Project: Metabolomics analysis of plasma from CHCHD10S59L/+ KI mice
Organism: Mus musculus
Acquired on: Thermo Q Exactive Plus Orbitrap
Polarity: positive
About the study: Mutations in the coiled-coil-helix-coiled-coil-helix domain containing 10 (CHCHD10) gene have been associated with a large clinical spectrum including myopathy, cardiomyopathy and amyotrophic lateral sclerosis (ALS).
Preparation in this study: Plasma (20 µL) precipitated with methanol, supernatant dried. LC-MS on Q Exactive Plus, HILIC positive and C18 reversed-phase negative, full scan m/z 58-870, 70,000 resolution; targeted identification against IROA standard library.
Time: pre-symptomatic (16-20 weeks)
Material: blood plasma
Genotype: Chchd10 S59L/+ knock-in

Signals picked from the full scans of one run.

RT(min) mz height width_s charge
13.59 161.129 1.2e6 12 -
13.60 412.174 1.0e6 4 1
13.61 88.076 1.3e6 3 -
13.62 351.014 2.6e6 6 1
13.62 129.103 1.8e6 2 -
13.62 470.216 1.5e6 4 1
13.62 410.159 5.1e5 4 -
13.62 523.130 4.8e5 6 -
13.64 384.179 1.9e6 4 1
13.64 102.055 9.7e5 5 -
13.64 350.022 8.0e5 5 -
13.65 428.169 3.0e6 4 -
13.66 129.103 2.4e6 5 1
13.66 189.135 1.6e6 6 -
13.66 132.066 8.0e5 6 -
13.66 429.173 5.2e5 4 1
13.67 114.067 5.0e5 17 -
13.69 382.164 5.8e5 4 1
13.69 61.041 6.6e5 1 -
13.70 426.190 5.3e5 6 1
13.71 132.066 8.7e5 3 -
13.71 230.150 7.6e5 5 -
13.71 454.185 5.0e5 8 -
13.71 61.041 6.4e5 2 -
13.73 88.040 1.5e6 28 1
13.74 112.076 5.9e5 7 -
13.75 158.154 5.4e5 225 1
13.75 500.840 5.0e5 3 -
13.75 134.045 1.7e6 10 -
13.75 283.141 5.9e5 4 -
13.75 523.856 4.9e5 3 -
13.76 61.041 6.7e5 2 -
13.76 386.195 1.4e6 4 -
13.76 113.964 5.8e5 18 -
13.76 398.159 5.4e5 13 1
13.77 291.013 5.0e5 17 -
13.78 112.076 5.2e5 1 -
13.78 88.076 1.4e6 17 -
13.78 61.041 7.7e5 3 -
13.79 130.050 1.2e6 8 -
13.79 114.092 6.1e5 6 -
13.82 132.066 9.4e5 4 -
13.82 61.041 7.1e5 1 -
13.84 205.082 3.4e6 20 -
13.84 329.031 8.9e5 86 -
13.85 289.013 7.6e5 20 1
13.85 130.050 1.2e6 8 -
13.86 257.075 1.0e6 16 -
13.86 114.092 6.3e5 5 -
13.86 133.097 5.1e5 9 -
13.87 154.990 5.1e5 17 -
13.87 357.214 5.1e5 8 1
13.87 144.066 1.4e6 15 -
13.88 61.041 7.6e5 6 -
13.88 288.005 1.7e6 86 -
13.88 74.097 7.3e5 20 -
13.88 129.103 6.5e5 3 -
13.90 113.964 6.5e5 9 -
13.90 134.045 1.9e6 21 -
13.90 244.015 8.0e5 21 1
13.91 205.119 1.2e6 16 -
13.91 114.092 4.9e5 2 -
13.91 86.061 7.2e5 13 -
13.92 276.156 2.6e6 5 1
13.92 112.076 5.9e5 12 -
13.92 132.066 3.4e6 2 -
13.92 144.066 1.6e6 10 -
13.92 245.077 1.9e6 3 -
13.92 414.153 1.4e6 3 1
13.92 236.090 1.2e6 9 -
13.92 230.150 7.7e5 4 1
13.92 228.098 4.8e5 7 -
13.93 102.055 3.0e6 9 -
13.93 88.040 1.6e6 2 -
13.93 580.096 5.7e5 4 1
13.93 177.087 2.6e6 22 1
13.94 86.061 1.2e6 2 -
13.94 133.069 7.1e5 1 -
13.95 60.045 5.6e5 6 -
13.95 160.097 1.2e6 54 -
13.95 61.041 7.4e5 8 -
13.96 292.970 2.2e6 3 -
13.96 292.704 8.2e5 2 -
13.96 740.753 5.7e5 2 -
13.97 86.061 2.9e6 2 -
13.97 344.015 1.4e6 6 -
13.98 114.092 6.1e5 3 -
13.98 73.400 4.8e5 2 -
13.99 292.701 1.4e6 2 -
14.00 249.072 1.0e6 4 -
14.00 640.108 8.4e5 4 -
14.00 97.077 6.5e5 3 -
14.01 194.118 1.1e6 252 -
14.01 88.040 3.1e6 5 -
14.01 146.044 1.5e6 5 -
14.01 234.097 5.7e5 1 -
14.01 207.106 7.0e5 2 -
14.02 297.108 1.2e6 4 -
14.02 293.970 9.4e5 2 -
14.02 248.096 2.9e6 6 -
14.03 293.494 1.8e6 4 -
14.03 641.109 9.2e5 3 -
14.04 292.705 2.0e6 7 -
14.04 292.449 9.2e5 11 -
14.04 74.061 2.2e6 12 -
14.04 70.065 6.3e5 3 -
14.05 293.495 1.9e6 1 -
14.06 203.103 6.5e5 7 -
14.06 70.065 6.4e5 3 -
14.06 69.045 4.8e5 2 -
14.06 88.040 3.3e6 5 -
14.06 73.400 8.7e5 4 -
14.07 162.065 1.9e6 9 -
14.07 294.048 1.6e6 1 -
14.07 104.071 7.8e5 11 -
14.07 97.077 8.6e5 2 -
14.08 101.047 9.9e5 9 -
14.08 60.045 8.9e5 10 -
14.08 293.753 1.5e6 10 -
14.08 88.076 7.8e5 3 -
14.09 293.496 1.7e6 4 -
14.09 60.045 8.5e5 4 -
14.10 161.058 1.0e6 9 -
14.10 85.077 1.0e6 6 -
14.11 639.105 2.8e6 13 -
14.11 99.092 1.3e6 3 -
14.11 293.971 9.9e5 2 -
14.12 83.061 3.1e6 9 -
14.13 88.040 2.8e6 1 -
14.13 607.159 1.7e6 6 -
14.13 111.056 1.4e6 13 -
14.13 113.071 1.0e6 6 -
14.13 141.066 5.1e5 9 -
14.14 292.962 3.3e6 4 -
14.14 106.087 1.8e6 19 -
14.14 151.035 7.1e5 4 -
14.14 72.082 6.3e5 11 -
14.14 161.067 5.2e5 3 -
14.14 337.172 2.2e6 4 -
14.15 61.041 9.9e5 6 -
14.15 344.015 2.4e6 17 -
14.15 318.130 1.4e6 4 -
14.16 349.019 2.6e6 4 -
14.16 351.014 9.4e5 5 -
14.17 624.140 1.3e6 4 -
14.17 132.102 1.5e6 14 -
14.17 104.108 1.5e6 2 -
14.17 349.057 7.5e5 5 -
14.17 176.117 6.2e5 4 -
14.17 124.087 5.3e5 4 -
14.18 70.066 7.5e5 4 -
14.18 95.061 5.0e5 3 -
14.18 158.093 9.6e5 3 -
14.18 131.082 5.1e5 41 -
14.18 130.098 5.3e5 3 -
14.19 69.046 8.5e5 11 -
14.19 60.045 5.6e5 6 -
14.20 83.061 2.2e6 2 -
14.20 161.129 8.1e5 6 -
14.20 189.135 1.3e6 5 -
14.22 147.113 3.1e6 11 1
14.22 159.077 8.7e5 36 -
14.22 122.097 2.2e6 13 -
14.23 83.061 2.3e6 3 -
14.23 88.040 1.2e6 2 -
14.23 274.140 2.8e6 5 1
14.24 249.109 2.1e6 34 -
14.24 293.009 6.3e5 5 -
14.25 291.013 1.4e6 6 -
14.25 88.040 1.2e6 1 -
14.26 130.050 8.6e5 7 -
14.26 61.041 7.2e5 3 -
14.26 237.097 1.4e6 34 -
14.26 676.049 7.8e5 25 -
14.26 145.097 6.8e5 34 -
14.26 151.116 5.0e5 15 -
14.27 60.045 5.4e5 4 -
14.27 72.045 5.3e5 37 -
14.28 88.040 1.2e6 2 -
14.28 149.100 7.9e5 91 -
14.28 166.087 5.4e5 61 -
14.29 83.061 2.1e6 5 1
14.29 69.046 5.8e5 1 -
14.30 102.055 2.3e6 2 -
14.30 88.076 1.4e6 12 -
14.30 112.979 1.0e6 10 -
14.30 342.132 6.2e5 7 -
14.31 88.040 1.2e6 1 -
14.31 60.045 5.1e5 1 -
14.32 134.045 1.3e6 20 -
14.32 293.047 7.3e5 2 -
14.32 69.046 6.3e5 7 -
14.32 229.119 5.6e5 6 -
14.32 235.056 5.6e5 3 -
14.33 74.097 6.2e5 23 -
14.34 102.055 2.2e6 5 -
14.34 88.040 1.1e6 3 -
14.35 144.066 1.5e6 7 -
14.36 83.061 1.5e6 1 -
14.37 132.066 3.0e6 4 -
